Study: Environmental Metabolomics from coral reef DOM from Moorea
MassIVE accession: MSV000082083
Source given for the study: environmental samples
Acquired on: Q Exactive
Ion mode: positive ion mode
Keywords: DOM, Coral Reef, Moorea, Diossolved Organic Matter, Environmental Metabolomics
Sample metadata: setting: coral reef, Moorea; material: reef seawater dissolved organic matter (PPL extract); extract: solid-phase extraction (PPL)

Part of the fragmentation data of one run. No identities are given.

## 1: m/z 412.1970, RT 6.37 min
Tall (>25%) at m/z 377.160	395.171	331.154	317.139	363.145	345.134	349.165	359.149	299.128	271.133	303.159	313.143	335.150.
Medium (5-25%) at m/z 377.199	257.118	289.144	243.138	229.123	285.149	359.187	303.123	211.113	257.154	273.148	299.164	327.123	117.055	412.198.

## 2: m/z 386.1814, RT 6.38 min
Tall (>25%) at m/z 351.144	291.123	337.128	323.149	305.138	319.117	369.154	351.181	245.117	268.978	333.133	273.112	309.133	333.170	231.102	305.175	217.122	263.129	273.148	337.165	277.110	319.154	259.096	203.107.
Medium (5-25%) at m/z 117.055	189.091	291.159	259.133.

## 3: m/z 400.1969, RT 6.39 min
Tall (>25%) at m/z 365.160	305.138	351.144	287.128	333.133	347.149	319.154	383.172	337.164	259.133	245.117	301.143	315.122	323.149	291.123	347.186	273.112.
Medium (5-25%) at m/z 277.143	291.159	231.138	173.096	217.122	273.146	319.117	231.102	365.197	227.107	241.123.

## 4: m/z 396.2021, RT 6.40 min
Tall (>25%) at m/z 361.165	379.176	315.159	333.170	343.155	269.154	297.149.
Medium (5-25%) at m/z 301.144	379.137	287.164	347.149	329.138	283.133	361.127	273.149	319.154	364.137	255.138	241.123	333.133	287.128	315.122	251.144	157.102	127.076	273.113	343.192	145.102.

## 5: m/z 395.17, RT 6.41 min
Tall (>25%) at m/z 395.170	317.138	377.158	299.128	363.149	271.133	257.118	157.101	215.107	243.137	335.150	211.113	253.124	229.122	145.101	313.144	345.134	187.111	359.186	285.149	173.096	331.155	359.149	135.081	303.159	225.127	109.065	199.112.

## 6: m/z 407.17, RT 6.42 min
Tall (>25%) at m/z 407.169.
Medium (5-25%) at m/z 389.155	329.138	283.133	241.123	361.167	287.128	389.205	255.138	301.143	297.148	109.065	171.117	107.086	343.188	375.145	315.159	119.086	161.096	371.148	343.154	227.108	347.151	183.117	269.117	157.101	163.076	269.154.

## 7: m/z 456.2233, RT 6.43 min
Tall (>25%) at m/z 421.194	403.177	389.162	343.155	421.146	361.168	375.184	407.179	447.348	361.128	315.123	325.143	407.132	393.148	329.138	393.200	439.147	301.144	347.149	357.170	375.141	297.149	255.139	315.159	371.149	269.118	311.128	109.065.

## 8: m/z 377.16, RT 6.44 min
Tall (>25%) at m/z 377.159.
Medium (5-25%) at m/z 345.141	359.147	317.141	331.155	285.121	359.189	299.128	225.128	253.123	271.133	171.117	211.112	183.116	313.144	173.096	229.121	215.106	299.164	239.107	157.102	313.181	119.086	117.055	107.086	341.137	109.065	197.096.

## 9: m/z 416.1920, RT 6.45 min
Tall (>25%) at m/z 321.133	367.139	381.151	335.149	349.128	303.122	353.160	261.113	275.128	233.118	289.108	243.102	339.143	331.154	363.143	363.182	349.166	303.159	381.192	331.117	293.138	307.117	399.163	173.096	201.091	289.143	229.087	109.065.

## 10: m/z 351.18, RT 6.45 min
Tall (>25%) at m/z 351.180	287.164	333.170	273.113	273.149	227.107	157.101	171.117	305.138	245.117	315.159	199.112	231.102	333.133	287.128	203.107	145.101	259.133	159.117	291.123	245.153	217.122	319.118	133.101	135.081	105.070	213.091	213.127.

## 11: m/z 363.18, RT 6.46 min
Tall (>25%) at m/z 363.181	345.171	317.175	299.164	285.149	345.133	225.128	327.159	157.101	285.113	215.108	303.160	299.129	317.139	271.134	243.139	331.119	257.154	271.167	211.112	171.117	119.086	267.138	169.101	229.123	243.101	303.123	257.116.

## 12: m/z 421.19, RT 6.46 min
Tall (>25%) at m/z 421.188	403.177	283.133	297.149	343.155	357.170	325.144	315.158.
Medium (5-25%) at m/z 269.156	211.113	329.139	93.070	227.108	135.080	145.101	385.165	223.112	255.138	311.127	241.122	201.091	215.107	375.181	339.159	173.096	371.150	183.117	157.102.

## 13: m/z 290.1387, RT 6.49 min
Tall (>25%) at m/z 209.097	273.112	255.102	227.107	211.112.
Medium (5-25%) at m/z 290.141	183.117	241.107	223.097	195.102	135.044	133.028	163.076	213.112	135.080.
Short (<5%) at m/z 194.073	181.086	177.092	237.092	107.086	191.070	181.101	199.097	141.070	183.081	121.065	258.113	167.071.

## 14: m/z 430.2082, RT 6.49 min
Tall (>25%) at m/z 395.171	335.149	381.156	317.138	349.165	363.144	345.134	377.158	299.128	303.123	205.086	367.177	275.128	117.055	257.118	353.160	289.143	215.107	285.113	335.112	413.185	243.102	331.154	289.106	321.134	161.097	229.122	187.112.

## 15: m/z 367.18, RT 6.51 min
Tall (>25%) at m/z 367.175	349.165	229.123	289.143	271.133	331.153	303.159	257.118	243.138	187.112	201.091	215.107	109.065	99.080	285.149	171.117	173.096	157.101	317.139	145.101	119.086	217.122	159.117	211.112	243.101	247.133	275.128	107.086.

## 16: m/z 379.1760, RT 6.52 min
Tall (>25%) at m/z 379.175	361.165	301.143	255.138	347.154	315.127	241.123	343.154	315.166	333.171	259.132	319.154	213.128	283.134	185.096	273.148	199.112	173.096	287.132	283.105	297.148	227.107	269.119	269.153	119.086	157.101	273.113	183.117.

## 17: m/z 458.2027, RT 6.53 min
Tall (>25%) at m/z 345.134	363.144	423.158	409.147	391.134	377.158	331.118	303.123	331.154	373.125	299.128	285.112	405.191	391.184	345.172	395.172	317.139	271.133	405.154	349.128	373.167	257.119	441.174	313.143	423.206	381.154	313.107	215.106.

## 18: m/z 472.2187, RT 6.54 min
Tall (>25%) at m/z 405.153	437.183	377.159	359.150	391.178	423.164	387.139	345.133	285.113	299.128	419.164	363.144	341.139	447.349	327.123	317.139	271.133	173.097	331.154	373.165	257.119	189.091	317.102	281.116	117.055	215.107	313.143	231.102.

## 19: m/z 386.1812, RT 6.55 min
Tall (>25%) at m/z 351.144	337.128	291.123	369.155	273.113	323.149	333.170	351.181	319.118	305.138	231.102	259.097	319.154	245.117	305.175	203.107	309.133	337.165	259.133	333.133	277.107	277.144	231.138	301.143	273.148	249.112	287.128	161.096.

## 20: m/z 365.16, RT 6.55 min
Tall (>25%) at m/z 365.158	347.149	301.144	157.102	287.128	259.133	347.186	227.107	319.154	199.112	241.123	329.175	213.127	227.143	245.117	173.096	269.117	315.123.
Medium (5-25%) at m/z 255.137	171.117	185.096	119.086	273.148	287.164	145.102	333.134	187.112	319.191.

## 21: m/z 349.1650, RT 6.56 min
Tall (>25%) at m/z 349.165	331.155	303.159	243.138	285.149	225.128	271.133	289.144	257.154	331.191	157.102.
Medium (5-25%) at m/z 229.122	211.112	183.117	313.143	119.086	173.097	145.101	313.180	201.091	159.117	197.133	201.128	159.081	83.049	199.112	133.101	161.096.

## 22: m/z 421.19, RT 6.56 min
Tall (>25%) at m/z 421.184.
Medium (5-25%) at m/z 403.175	297.149	343.155	389.163	185.097	117.055	357.170	325.144	311.165	283.134	89.060	329.139	157.101	237.130	227.107	135.080	121.101	199.112	195.117	371.152	241.123	107.085	385.164	279.139	255.138	137.060	133.101.

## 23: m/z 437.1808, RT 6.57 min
Tall (>25%) at m/z 437.184.
Medium (5-25%) at m/z 341.139	313.143	189.092	359.151	405.157	419.164	109.065	147.081	229.123	119.086	327.122	341.175	281.118	95.049	183.117	257.117	295.133	331.154	299.127	225.128	135.081	255.138	83.049	173.096	199.112	123.081	355.153.

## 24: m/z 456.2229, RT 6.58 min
Tall (>25%) at m/z 421.191	343.154	389.163	403.176	361.166	375.183	407.177	117.055	315.159	301.143	347.149	371.149	329.139	447.348	325.144	439.207	315.122	393.148	407.132	287.128	357.171	361.125	283.133	375.139	301.107	269.119	257.118	241.124.

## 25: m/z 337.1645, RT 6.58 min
Tall (>25%) at m/z 337.164	319.154	277.107	273.149	175.112	231.102	259.132	291.159	203.106	241.122	157.101	173.096	171.117	301.143	217.122	185.096	145.101	159.117	231.138	199.112	119.086	187.111	323.113	189.091	213.092	213.127	245.154	161.096.

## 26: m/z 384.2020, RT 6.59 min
Tall (>25%) at m/z 349.165	367.176	331.154	289.144	303.159	321.170	335.149	317.138	349.128	271.133	99.044	243.138	229.123	285.149	299.127	307.154	367.138	335.113	289.107	257.117	89.060	321.133	275.128.
Medium (5-25%) at m/z 187.112	331.191	87.044	215.108	81.070.

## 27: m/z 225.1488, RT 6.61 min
Tall (>25%) at m/z 121.101	207.138.
Medium (5-25%) at m/z 225.148	161.133	179.143	165.091	149.096	119.086.
Short (<5%) at m/z 105.070	123.080	193.086	107.086	95.086	137.096	109.065	147.081	179.107	151.076	109.101	93.070	147.117	81.070	123.117	133.101	165.127	189.128	165.054.

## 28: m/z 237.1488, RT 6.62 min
Tall (>25%) at m/z 237.149.
Medium (5-25%) at m/z 159.117	181.086	219.138	163.076	177.127	177.091	135.081	205.135	131.086	121.065	123.081	109.065	93.070	119.086	121.101	149.096.
Short (<5%) at m/z 137.060	107.086	133.101	145.101	191.107	173.133	139.075	219.103	105.070	159.080	117.070.

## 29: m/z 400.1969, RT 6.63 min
Tall (>25%) at m/z 365.159	305.138	351.144	333.133	287.128	383.170	347.148	319.154	204.175	245.117	259.133	273.112	337.165	323.148	277.143	227.108	315.122	291.123.
Medium (5-25%) at m/z 117.055	273.148	241.123	301.144	173.096	347.186	217.122	287.164	319.190	291.159.

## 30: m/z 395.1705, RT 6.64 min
Tall (>25%) at m/z 395.168	345.051	377.157	317.139	157.101	299.127	331.154	229.122	215.107	271.133	363.141	187.112	335.150	289.144	243.102	243.138	107.086	313.143	299.163	257.118	345.133	253.122	173.097	185.096	285.113	349.165	171.118	199.112.

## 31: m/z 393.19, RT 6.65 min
Tall (>25%) at m/z 393.192	375.182	357.170	269.154	315.159	99.044	241.122	329.176	89.060	283.133	329.139	227.107	157.101	255.138	343.154	315.122	375.141	297.148	145.101	273.149	87.044	287.128	213.128	347.149	183.117	199.112	301.143	269.118.

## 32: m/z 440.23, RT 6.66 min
Tall (>25%) at m/z 405.199	137.060	359.186	405.153	387.184	345.133	423.157	327.160	359.149	373.168	391.182	345.171	201.113	391.130	363.144	355.155	377.200	341.176	271.133	299.128	299.165	377.157	109.065	285.149	215.107	313.143	327.122	423.207.

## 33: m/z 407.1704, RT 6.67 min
Tall (>25%) at m/z 407.168	389.154.
Medium (5-25%) at m/z 89.060	283.133	329.139	375.148	311.127	343.156	301.144	311.164	269.119	157.102	297.149	361.166	227.108	223.114	241.122	199.111	147.081	145.101	371.146	269.151	357.133	105.070	109.065	209.133	389.198	119.086.

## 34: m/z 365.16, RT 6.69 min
Tall (>25%) at m/z 365.158	287.128	347.149	347.186	157.102	301.143	319.154	241.123	199.112	213.128	173.096	255.138	245.117	171.117	305.139	259.133	213.091	227.107.
Medium (5-25%) at m/z 273.147	185.096	145.102	203.107	333.134	329.144	107.086	269.118	301.179	329.171.

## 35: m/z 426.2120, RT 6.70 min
Tall (>25%) at m/z 408.231.
Medium (5-25%) at m/z 391.177	409.192	359.150	331.155	345.170	377.163	313.144	373.165	285.149	363.183	409.146	341.139	345.133.
Short (<5%) at m/z 271.133	327.159	331.118	267.138	299.165	119.086	299.128	363.140	349.166	303.160	391.136	171.116	243.103	133.101.

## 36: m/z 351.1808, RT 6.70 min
Tall (>25%) at m/z 351.180	333.170	287.164	273.149	171.117	213.128	315.159	185.133	333.133	199.112	245.153	255.138	245.116	305.138	231.102	259.133	185.096	273.112	305.175	227.107	133.101	157.101	187.112	291.123	213.092	231.138	217.123	145.101.

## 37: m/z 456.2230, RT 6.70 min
Tall (>25%) at m/z 421.192	403.176	389.161	343.154	361.165	407.177	301.143	375.181	371.149	315.159	421.145	283.133	379.180	325.143	375.142	315.123	287.128	447.348	357.171	361.127	269.118	439.205	329.138	407.132	333.133	273.112	311.128	215.106.

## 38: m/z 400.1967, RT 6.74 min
Tall (>25%) at m/z 365.159	333.133	351.144	305.138	287.128	319.154	383.171	337.165	347.148	259.133	291.122	245.118	347.186	273.112	323.149	277.143	315.122	199.112	263.128	231.138	227.108	365.197	301.143	241.123	273.145	287.164	231.102	291.158.

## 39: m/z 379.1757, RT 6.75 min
Tall (>25%) at m/z 379.175	301.144	361.164	315.159	255.138	329.139	241.122	213.128	283.133	343.154	269.153	333.170	273.147	157.101	347.150	259.133	227.108	319.155	171.117	245.119	145.101	287.128	215.108	227.143	173.096	273.117	213.092	269.119.

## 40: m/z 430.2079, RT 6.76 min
Tall (>25%) at m/z 335.149	395.170	381.155	363.144	317.138	303.122	257.118	321.133	377.158	275.127	353.159	349.165	285.112	367.175	289.143	243.102	331.154	345.133	215.107	413.185	271.133	307.153	229.123	345.171	233.118	303.159	299.128	173.096.

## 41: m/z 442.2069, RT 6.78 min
Tall (>25%) at m/z 407.168	393.155	375.144	347.149	361.165	329.139	379.175	389.155	315.123	301.144	365.159	287.128	333.133	269.118	425.180	227.109	245.118	297.112	329.175	315.159	407.209	357.131	283.133	305.138	255.137	319.154	357.171	333.170.

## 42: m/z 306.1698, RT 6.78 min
Tall (>25%) at m/z 271.133	289.143	243.138.
Medium (5-25%) at m/z 149.060	151.076	225.128	215.143	93.070	197.133	227.143	253.123	306.171.
Short (<5%) at m/z 199.148	105.070	107.086	207.117	155.085.

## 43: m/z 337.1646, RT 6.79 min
Tall (>25%) at m/z 337.164	319.154	259.133	273.149	217.122	291.159	199.112	245.154	245.117	301.143	213.127	231.138	157.101	171.117	119.086	159.117	185.133	241.122	305.139	203.107	133.101	231.102	107.086	189.091	109.065	227.107	287.128	145.101.

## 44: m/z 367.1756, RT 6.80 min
Tall (>25%) at m/z 367.175	349.165	229.123	289.143	243.138	271.133	303.159	173.096	331.153	187.111	215.108	321.170	317.138	145.101	159.117	257.118	133.101	307.154	201.091	350.166	275.128	335.150	161.096	261.149	257.154	107.086	157.101	121.101.

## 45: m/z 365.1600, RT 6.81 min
Tall (>25%) at m/z 365.158	347.149	347.186	287.128	319.154	241.123	199.112	227.107	287.164	301.143	259.133	305.138.
Medium (5-25%) at m/z 245.117	329.175	145.101	157.101	171.117	173.097	213.127	333.133	269.117	301.180	185.133	135.081	273.112	269.154	255.139	133.101.

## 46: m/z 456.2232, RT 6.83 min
Tall (>25%) at m/z 421.190	403.175	343.155	361.167	407.175	389.162	375.182	283.133	329.139	361.128	315.159	447.347	301.144	439.203	371.149	357.170	379.178	241.123	315.122	393.197	297.148	269.120	107.086	347.149	319.155	311.127	301.107	329.175.

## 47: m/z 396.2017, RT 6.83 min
Tall (>25%) at m/z 379.175	361.165	315.159	319.154	347.149	301.143	343.154	329.138	333.170	283.133	241.123	255.139	273.148.
Medium (5-25%) at m/z 361.203	333.133	213.128	287.128	287.164	378.197	145.102	343.191	171.117	379.138	297.149	119.086	199.113	215.108	283.169.

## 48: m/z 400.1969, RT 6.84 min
Tall (>25%) at m/z 365.159	351.144	305.138	287.164	333.133	319.154	245.117	259.133	337.165	287.128	347.149	323.149	365.197	333.170	273.112	383.172	347.186	315.159	291.123	277.144	173.096	227.108	203.107	315.122	217.122	301.144	269.154	273.148.

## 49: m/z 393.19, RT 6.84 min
Tall (>25%) at m/z 393.192	375.183	329.172	241.123	255.139	315.157	315.120	269.117	343.152	297.146	119.086	357.168	157.102	227.143	301.141	375.138	93.070	227.107	131.085	269.152	109.065	189.091	311.161	361.124	185.096	283.131	195.116	107.085.

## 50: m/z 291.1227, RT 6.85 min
Tall (>25%) at m/z 121.029.
Medium (5-25%) at m/z 217.086	245.117	135.081	123.044	231.102	213.091	259.096	189.091	171.081	197.081	121.065	183.066	203.107	291.123	185.096.
Short (<5%) at m/z 161.096	241.086	215.107	173.096	95.049	217.123	107.049	93.070	157.101	199.075.

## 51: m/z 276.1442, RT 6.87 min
Tall (>25%) at m/z 155.070	259.118.
Medium (5-25%) at m/z 87.044	173.081	276.144	241.107.
Short (<5%) at m/z 191.091.
